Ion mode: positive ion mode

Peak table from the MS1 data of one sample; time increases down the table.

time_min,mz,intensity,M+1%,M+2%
16.15,533.498,1.9e1,-,-
16.15,511.521,1.4e1,-,-
16.16,576.558,4.9e1,-,-
16.16,610.636,4.0e1,-,-
16.16,591.574,3.2e1,-,-
16.16,575.547,2.7e1,-,-
16.16,716.709,2.5e1,-,-
16.16,543.573,1.2e1,-,-
16.17,648.649,4.2e1,-,-
16.17,581.601,4.0e1,-,-
16.17,588.554,3.3e1,-,-
16.17,539.538,3.0e1,-,-
16.17,141.002,2.5e1,-,-
16.17,601.558,2.1e1,-,-
16.17,657.629,1.8e1,-,-
16.17,466.464,1.0e1,-,-
16.18,337.344,5.2e1,-,-
16.18,582.600,4.9e1,-,-
16.18,621.623,3.5e1,-,-
16.18,643.590,2.5e1,-,-
16.18,561.525,1.9e1,-,-
16.18,184.990,3.8e1,-,-
16.18,602.585,3.3e1,-,-
16.18,927.262,2.2e1,-,-
16.18,645.626,2.2e1,-,-
16.18,541.564,1.8e1,-,-
16.18,699.666,1.5e1,-,-
16.19,636.650,5.0e1,-,-
16.19,553.567,3.2e1,-,-
16.19,217.111,1.2e1,-,-
16.20,608.619,5.3e1,-,-
16.20,524.525,4.1e1,-,-
16.20,672.643,3.0e1,-,-
16.20,482.477,2.4e1,-,-
16.20,496.494,2.2e1,-,-
16.20,718.706,1.6e1,-,-
16.21,634.627,4.6e1,-,-
16.21,686.662,2.6e1,-,-
16.21,393.310,1.0e1,-,-
16.21,142.999,9.1e0,-,-
16.22,660.643,4.2e1,-,-
16.22,522.512,3.5e1,-,-
16.22,751.710,1.3e1,-,-
16.22,652.580,1.1e1,-,-
16.23,602.570,3.4e1,-,-
16.23,534.508,3.2e1,-,-
16.23,637.642,3.2e1,-,-
16.23,615.568,2.2e1,-,-
16.23,700.692,2.1e1,-,-
16.23,641.603,1.6e1,-,-
16.24,580.581,5.7e1,-,-
16.24,676.677,3.1e1,-,-
16.24,170.102,1.5e1,-,-
16.24,145.964,1.4e1,-,-
16.24,592.602,5.7e1,-,-
16.24,632.612,4.4e1,-,-
16.24,536.530,4.0e1,-,-
16.24,540.556,3.5e1,-,-
16.24,628.216,3.4e1,-,-
16.24,567.565,2.6e1,-,-
16.24,141.003,2.5e1,-,-
16.24,661.638,2.4e1,-,-
16.24,611.611,2.2e1,-,-
16.24,413.286,2.0e1,-,-
16.24,250.182,1.9e1,-,-
16.25,582.607,5.5e1,-,-
16.25,650.665,4.8e1,-,-
16.25,630.609,3.2e1,-,-
16.25,704.715,2.7e1,-,-
16.25,555.571,2.2e1,-,-
16.25,124.092,1.5e1,-,-
16.25,136.030,1.4e1,-,-
16.26,578.579,5.5e1,-,-
16.26,664.686,3.8e1,-,-
16.26,616.585,3.6e1,-,-
16.26,569.599,2.9e1,-,-
16.26,669.619,2.1e1,-,-
16.26,521.502,2.0e1,-,-
16.26,572.527,1.7e1,-,-
16.26,507.488,1.3e1,-,-
16.26,619.461,1.3e1,-,-
16.26,701.657,1.0e1,-,-
16.26,101.010,9.1e0,-,-
16.27,704.698,2.1e1,-,-
16.27,598.635,1.8e1,-,-
16.27,547.508,1.3e1,-,-
16.28,648.660,4.9e1,-,-
16.28,595.599,4.4e1,-,-
16.28,616.597,3.6e1,-,-
16.28,563.547,2.9e1,-,-
16.28,612.640,2.9e1,-,-
16.28,525.537,2.1e1,-,-
16.28,598.528,1.8e1,-,-
16.28,519.467,1.6e1,-,-
16.28,655.636,1.6e1,-,-
16.28,762.753,8.9e0,-,-
16.29,594.604,5.7e1,-,-
16.29,596.617,4.8e1,53,-
16.29,576.558,4.2e1,-,-
16.29,139.996,3.7e1,-,-
